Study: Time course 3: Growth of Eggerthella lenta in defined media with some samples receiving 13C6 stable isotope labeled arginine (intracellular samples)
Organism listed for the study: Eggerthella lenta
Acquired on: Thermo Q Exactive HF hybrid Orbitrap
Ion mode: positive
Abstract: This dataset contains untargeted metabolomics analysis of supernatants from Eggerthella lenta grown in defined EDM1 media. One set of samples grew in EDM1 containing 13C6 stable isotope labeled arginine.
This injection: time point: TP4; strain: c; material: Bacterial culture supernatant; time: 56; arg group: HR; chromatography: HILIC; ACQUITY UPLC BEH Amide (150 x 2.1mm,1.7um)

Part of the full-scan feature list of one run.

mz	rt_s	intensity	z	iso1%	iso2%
254.0085	427	9.2e4	-	-	-
237.0866	427	8.4e4	-	-	-
273.0534	427	4.9e4	-	-	-
263.0245	427	4.2e4	-	-	-
69.0700	428	2.7e5	-	-	-
213.2126	428	1.0e5	-	-	-
91.1132	428	6.9e4	-	-	-
175.1191	428	6.6e4	-	-	-
228.1965	428	6.0e4	-	-	-
137.1189	428	5.1e4	-	-	-
345.1843	428	5.0e4	-	-	-
139.1193	428	5.0e4	-	-	-
214.9721	429	1.1e5	-	-	-
122.0812	429	8.7e4	-	-	-
119.1001	429	8.2e4	-	-	-
97.0761	429	7.3e4	-	-	-
221.0927	429	6.9e4	-	-	-
99.0917	429	4.4e4	-	-	-
88.0757	430	2.0e5	-	-	-
127.0867	430	6.7e4	-	-	-
126.1026	430	6.6e4	-	-	-
237.1760	430	5.9e4	-	-	-
214.0570	430	5.2e4	-	-	-
372.9783	430	4.9e4	-	-	-
150.1278	430	4.3e4	-	-	-
198.1740	430	4.1e4	-	-	-
72.0809	431	6.5e5	-	-	-
141.9587	431	5.4e5	1	4	-
62.0602	431	2.7e5	-	-	-
196.1656	431	2.5e5	-	-	-
104.0707	431	1.3e5	-	-	-
231.1107	431	1.1e5	-	-	-
97.9688	431	1.1e5	-	-	-
216.0808	431	8.9e4	-	-	-
89.1074	431	8.4e4	-	-	-
98.0713	431	5.9e4	-	-	-
223.9882	431	4.6e4	-	-	-
196.1517	431	4.1e4	-	-	-
77.0389	432	5.3e5	1	6	-
172.9566	432	8.8e4	-	-	-
103.9556	432	6.1e4	-	-	-
180.9896	432	4.4e4	-	-	-
118.0692	432	4.4e4	-	-	-
119.0856	432	4.0e4	-	-	-
73.0761	433	1.6e5	-	-	-
184.9853	433	8.3e4	-	-	-
215.0806	433	7.0e4	-	-	-
231.1028	433	6.0e4	-	-	-
287.8888	433	5.1e4	-	-	-
131.9299	433	4.1e4	-	-	-
159.9694	433	1.1e5	-	-	-
138.9954	433	4.1e4	-	-	-
78.0422	434	3.9e4	-	-	-
75.0999	435	4.7e5	-	-	-
263.1815	435	7.5e4	-	-	-
214.0348	436	1.7e5	-	-	-
101.1073	436	1.3e5	-	-	-
209.1705	437	4.5e5	-	-	-
187.0580	437	1.2e5	-	-	-
214.0546	437	5.4e4	-	-	-
203.0317	437	4.1e4	-	-	-
214.1264	439	5.5e4	-	-	-
77.0389	439	4.9e5	-	-	-
72.0808	440	6.1e5	-	-	-
88.0757	440	1.8e5	-	-	-
95.0492	440	1.7e5	-	-	-
153.1023	440	1.7e5	-	-	-
136.0758	440	1.6e5	-	-	-
73.0761	440	1.3e5	-	-	-
215.1046	440	7.3e4	-	-	-
214.1226	440	6.1e4	-	-	-
196.1835	440	4.3e4	-	-	-
119.0855	440	4.1e4	-	-	-
70.0652	441	3.4e5	-	-	-
106.0863	441	3.0e5	-	-	-
136.0619	441	1.8e5	-	-	-
114.0663	441	1.5e5	-	-	-
84.0809	441	1.3e5	-	-	-
249.9830	441	1.3e5	-	-	-
102.0550	441	1.0e5	-	-	-
248.9750	441	6.6e4	-	-	-
152.0475	441	6.0e4	-	-	-
231.1296	441	4.9e4	-	-	-
209.9969	441	4.7e4	-	-	-
89.0710	441	4.6e4	-	-	-
375.0103	441	4.2e4	-	-	-
104.0529	442	5.9e5	-	-	-
122.0812	442	1.7e5	-	-	-
271.9653	442	1.5e5	-	-	-
194.0223	442	1.3e5	-	-	-
245.0045	442	1.3e5	-	-	-
353.0286	442	7.4e4	-	-	-
214.0587	442	6.9e4	-	-	-
151.0580	442	5.0e4	-	-	-
175.1192	442	5.0e4	-	-	-
239.9540	442	4.6e4	-	-	-
140.9959	442	4.4e4	-	-	-
123.0553	442	6.4e5	-	-	-
72.0809	442	5.9e5	-	-	-
138.0551	442	2.8e5	-	-	-
157.0973	444	5.5e5	1	8	-
161.1107	444	3.5e5	-	-	-
163.1114	444	6.5e4	-	-	-
77.0389	445	4.6e5	-	-	-
198.1768	445	1.3e5	-	-	-
73.0761	445	1.2e5	-	-	-
86.0601	445	1.0e5	-	-	-
214.1189	445	6.6e4	-	-	-
236.9386	446	4.3e4	-	-	-
230.0853	446	3.9e4	-	-	-
139.9880	446	3.8e4	-	-	-
72.0809	446	5.5e5	-	-	-
75.0999	446	3.9e5	-	-	-
70.0652	446	3.0e5	-	-	-
231.1299	446	4.3e4	-	-	-
139.1231	447	3.7e5	-	-	-
111.0918	447	3.5e5	1	6	-
198.1814	448	9.9e4	-	-	-
216.0807	448	7.6e4	-	-	-
215.0806	448	5.2e4	-	-	-
197.1686	448	4.0e4	-	-	-
196.1615	449	1.3e5	-	-	-
198.1769	449	1.3e5	-	-	-
86.0601	449	9.3e4	-	-	-
122.0635	449	7.1e4	-	-	-
105.0369	449	4.5e4	-	-	-
209.9458	449	4.3e4	-	-	-
186.9812	449	3.9e4	-	-	-
90.0550	450	1.7e5	-	-	-
214.0357	450	1.3e5	-	-	-
194.1179	451	3.1e5	-	-	-
95.0492	451	1.7e5	-	-	-
64.0159	451	8.5e4	-	-	-
214.1266	451	5.1e4	-	-	-
90.0914	451	4.4e4	-	-	-
105.9539	451	4.3e4	-	-	-
196.1801	452	9.0e4	-	-	-
121.9663	452	4.9e4	-	-	-
215.1053	453	6.9e4	-	-	-
146.0926	453	3.8e5	1	6	-
151.1094	453	1.7e5	-	-	-
64.0159	453	7.7e4	-	-	-
197.1676	454	4.7e4	-	-	-
158.0196	454	3.9e4	-	-	-
90.9766	455	1.6e5	-	-	-
142.9482	455	6.6e4	-	-	-
100.1121	456	1.7e5	-	-	-
73.0761	456	1.1e5	-	-	-
214.0604	456	8.5e4	-	-	-
304.8936	456	7.1e4	-	-	-
164.9301	456	6.7e4	-	-	-
107.9668	456	5.0e4	-	-	-
215.1049	456	5.5e4	-	-	-
117.0675	456	4.7e4	-	-	-
109.0761	456	4.2e4	-	-	-
214.1120	457	1.4e5	-	-	-
121.0872	457	7.5e4	-	-	-
140.0684	457	4.1e4	-	-	-
64.0160	458	2.4e5	-	-	-
226.0454	458	1.8e5	-	-	-
136.0758	458	1.8e5	-	-	-
105.0699	458	1.3e5	-	-	-
116.0484	458	1.0e5	-	-	-
137.1301	458	8.4e4	-	-	-
165.0549	458	6.8e4	-	-	-
213.2074	458	6.6e4	-	-	-
132.1131	458	3.9e4	-	-	-
182.0815	458	4.0e5	1	8	-
362.0203	458	8.3e4	-	-	-
236.1083	458	6.9e4	-	-	-
294.0328	458	4.3e4	-	-	-
498.9016	460	1.4e5	-	-	-
566.8894	460	1.0e5	-	-	-
118.0811	460	6.5e4	-	-	-
434.0003	461	7.4e4	-	-	-
634.8771	461	5.4e4	-	-	-
331.1689	461	4.3e4	-	-	-
362.9265	462	4.2e5	1	5	-
430.9142	462	2.8e5	-	-	-
294.9392	462	2.2e5	-	-	-
298.0252	462	2.2e5	-	-	-
230.0376	462	8.4e4	-	-	-
501.9879	462	7.8e4	-	-	-
224.1340	462	7.0e4	-	-	-
165.0636	462	6.2e4	-	-	-
569.9750	462	4.3e4	-	-	-
228.0222	462	5.8e5	-	-	-
158.9643	462	4.8e5	-	-	-
165.1315	462	4.5e5	1	8	-
64.0160	462	3.3e5	-	-	-
104.0706	462	1.9e5	-	-	-
162.1125	462	1.7e5	-	-	-
363.9968	462	1.4e5	-	-	-
218.1518	462	1.3e5	-	-	-
366.0125	462	1.1e5	-	-	-
180.0747	462	8.6e4	-	-	-
246.1157	462	8.4e4	-	-	-
115.7203	462	8.2e4	-	-	-
98.0601	462	7.9e4	-	-	-
116.4226	462	7.8e4	-	-	-
170.0805	462	5.3e4	-	-	-
207.1070	462	5.2e4	-	-	-
311.2331	462	5.1e4	-	-	-
435.0706	462	4.9e4	-	-	-
189.0870	462	4.7e4	-	-	-
214.1191	462	4.5e4	-	-	-
87.0441	462	4.3e4	-	-	-
148.0984	463	5.1e5	1	7	-
296.0094	463	3.3e5	-	-	-
121.0875	463	2.5e5	-	-	-
214.1501	463	2.0e5	-	-	-
431.9845	463	1.3e5	-	-	-
134.1177	463	1.1e5	-	-	-
329.1534	463	9.3e4	-	-	-
499.9720	463	7.5e4	-	-	-
297.0799	463	7.2e4	-	-	-
115.7183	463	6.4e4	-	-	-
146.1177	463	5.8e4	-	-	-
433.0547	463	5.6e4	-	-	-
234.0346	463	5.3e4	-	-	-
185.1148	463	4.6e4	-	-	-
365.0674	463	4.4e4	-	-	-
367.0828	463	4.3e4	-	-	-
126.0550	463	4.2e4	-	-	-
88.0757	464	1.9e5	-	-	-
198.1767	464	1.4e5	-	-	-
77.0389	464	6.0e5	-	-	-
214.0672	464	2.4e5	-	-	-
118.0894	464	2.2e5	-	-	-
214.1157	464	1.3e5	-	-	-
118.0924	464	1.2e5	-	-	-
138.0526	464	1.0e5	-	-	-
175.1191	464	7.1e4	-	-	-
214.0552	464	5.4e4	-	-	-
198.1236	464	4.5e4	-	-	-
210.1971	465	6.7e4	-	-	-
195.1222	465	4.8e4	-	-	-
200.0742	465	4.2e4	-	-	-
105.0448	466	1.6e5	-	-	-
124.0871	466	1.5e5	-	-	-
214.0599	466	1.1e5	-	-	-
243.9424	466	8.1e4	-	-	-
216.9230	466	7.9e4	-	-	-
250.1777	466	7.3e4	-	-	-
170.1174	466	4.7e4	-	-	-
213.9728	466	4.3e4	-	-	-
220.1698	466	4.2e4	-	-	-
260.1511	466	3.8e4	-	-	-
88.0757	467	1.9e5	-	-	-
100.1121	467	1.6e5	-	-	-
84.0809	467	1.4e5	-	-	-
229.1553	467	1.0e5	-	-	-
164.9301	467	9.9e4	-	-	-
307.9809	467	4.1e4	-	-	-
239.9937	467	3.9e4	-	-	-
75.0935	467	3.9e4	-	-	-
156.1020	467	3.8e4	-	-	-
304.8944	467	1.3e5	-	-	-
182.1653	467	6.0e4	-	-	-
372.8820	467	5.1e4	-	-	-
159.0264	467	5.0e4	-	-	-
77.0389	468	6.7e5	1	7	-
214.0705	468	3.7e5	-	-	-
214.0306	468	3.2e5	1	11	-
214.1121	468	3.0e5	-	-	-
214.1499	468	2.2e5	-	-	-
214.0638	468	1.7e5	-	-	-
196.1781	468	1.5e5	-	-	-
215.1032	468	1.0e5	-	-	-
196.1525	468	6.9e4	-	-	-
157.0836	468	6.6e4	-	-	-
198.1951	468	5.8e4	-	-	-
80.9479	468	4.4e4	-	-	-
60.0446	469	2.5e5	-	-	-
196.1793	469	1.7e5	-	-	-
231.1301	469	6.0e4	-	-	-
119.0856	469	5.6e4	-	-	-
143.1180	469	4.5e4	-	-	-
140.1264	469	4.1e4	-	-	-
92.0370	470	2.1e5	-	-	-
148.0969	471	4.8e5	1	7	-
95.0492	471	2.5e5	-	-	-
90.0550	472	4.2e5	-	-	-
70.0652	472	3.9e5	-	-	-
60.0446	472	2.6e5	-	-	-
102.1278	472	2.2e5	-	-	-
107.9668	472	1.0e5	-	-	-
214.0495	472	6.2e4	-	-	-
218.1533	472	5.5e4	-	-	-
139.0503	472	4.3e4	-	-	-
238.9075	472	4.1e4	-	-	-
144.9823	473	3.9e5	1	8	45
196.1591	473	1.8e5	-	-	-
133.0852	473	9.3e4	-	-	-
198.1740	473	6.8e4	-	-	-
158.0212	473	5.3e4	-	-	-
236.9065	473	4.7e4	-	-	-
200.0743	473	4.5e4	-	-	-
168.9197	473	4.2e4	-	-	-
213.9758	473	4.2e4	-	-	-
584.3575	473	4.2e4	-	-	-
159.0263	473	4.0e4	-	-	-
171.1855	474	1.6e5	-	-	-
209.9459	474	5.3e4	-	-	-
180.9896	474	4.4e4	-	-	-
78.0422	474	4.0e4	-	-	-
197.1675	475	7.5e4	-	-	-
214.1292	475	5.4e4	-	-	-
115.0867	477	6.1e5	-	-	-
198.1768	477	2.0e5	-	-	-
158.0242	477	1.2e5	-	-	-
60.0558	477	6.4e4	-	-	-
215.0774	477	5.3e4	-	-	-
158.0193	477	4.7e4	-	-	-
95.0492	478	2.2e5	-	-	-
214.0569	478	9.5e4	-	-	-
198.1961	478	5.9e4	-	-	-
139.0502	478	4.9e4	-	-	-
215.0806	478	8.2e4	-	-	-
132.1044	479	5.9e4	-	-	-
239.1062	479	3.9e4	-	-	-
77.0388	479	6.5e5	-	-	-
214.1472	479	3.3e5	1	11	-
95.0492	479	2.5e5	-	-	-
134.0601	479	8.5e4	-	-	-
119.0855	479	6.1e4	-	-	-
75.0998	480	3.2e5	-	-	-
159.0266	480	4.9e4	-	-	-
90.0550	481	4.7e5	-	-	-
214.0671	481	2.1e5	-	-	-
470.8124	481	4.9e4	-	-	-
371.3161	481	4.7e4	-	-	-
228.2317	481	3.8e4	-	-	-
494.8123	481	1.9e5	-	-	-
189.1235	481	7.6e4	-	-	-
214.0704	482	3.6e5	-	-	-
453.7859	482	4.4e4	-	-	-
124.0757	482	4.0e4	-	-	-
60.0446	482	2.8e5	-	-	-
214.1156	482	1.5e5	-	-	-
162.9071	482	7.1e4	-	-	-
196.1529	482	7.1e4	-	-	-
214.1281	482	6.6e4	-	-	-
211.9623	482	4.9e4	-	-	-
217.1294	482	4.8e4	-	-	-
171.1128	482	4.7e4	-	-	-
134.0190	482	4.3e4	-	-	-
606.3704	482	4.1e4	-	-	-
492.8171	482	3.9e4	-	-	-
214.1088	483	3.7e5	-	-	-
198.1768	483	2.4e5	-	-	-
196.1804	483	1.7e5	-	-	-
197.1679	483	8.7e4	-	-	-
196.1870	483	6.7e4	-	-	-
140.9617	483	5.0e4	-	-	-
214.2106	484	5.5e4	-	-	-
147.0764	484	5.3e4	-	-	-
213.9676	484	4.9e4	-	-	-
118.0883	484	4.1e4	-	-	-
158.0211	485	4.1e4	-	-	-
214.1408	486	7.8e4	-	-	-
214.1224	486	6.9e4	-	-	-
199.9753	486	4.7e4	-	-	-
75.0998	487	3.3e5	-	-	-
102.1278	487	1.8e5	-	-	-
105.0448	487	1.8e5	-	-	-
61.0398	487	9.1e4	-	-	-
214.0557	487	7.5e4	-	-	-
140.9957	487	6.0e4	-	-	-
158.0192	487	5.4e4	-	-	-
314.8501	487	4.7e4	-	-	-
196.1835	487	7.2e4	-	-	-
139.9880	487	6.2e4	-	-	-
287.8887	487	5.0e4	-	-	-
277.9102	487	4.0e4	-	-	-
213.2065	488	4.2e4	-	-	-
60.0446	489	3.5e5	-	-	-
214.0521	489	6.7e4	-	-	-
129.1023	491	2.5e5	-	-	-
129.0660	491	2.2e5	-	-	-
98.0713	491	1.1e5	-	-	-
196.1183	491	6.1e4	-	-	-
164.0295	492	5.2e5	1	5	-
214.0319	492	3.3e5	1	13	-
70.0652	492	2.8e5	-	-	-
122.0812	492	2.7e5	-	-	-
434.0835	492	2.6e5	1	17	28
293.0433	492	2.4e5	-	-	-
88.0757	492	2.2e5	-	-	-
198.1768	492	2.2e5	-	-	-
241.1002	492	2.1e5	-	-	-
315.0251	492	1.8e5	-	-	-
175.1191	492	1.7e5	-	-	-
249.0170	492	1.7e5	-	-	-
204.9907	492	1.6e5	-	-	-
175.1077	492	1.4e5	-	-	-
133.0971	492	1.3e5	-	-	-
202.1062	492	1.3e5	-	-	-
189.1234	492	1.2e5	-	-	-
433.0753	492	1.1e5	-	-	-
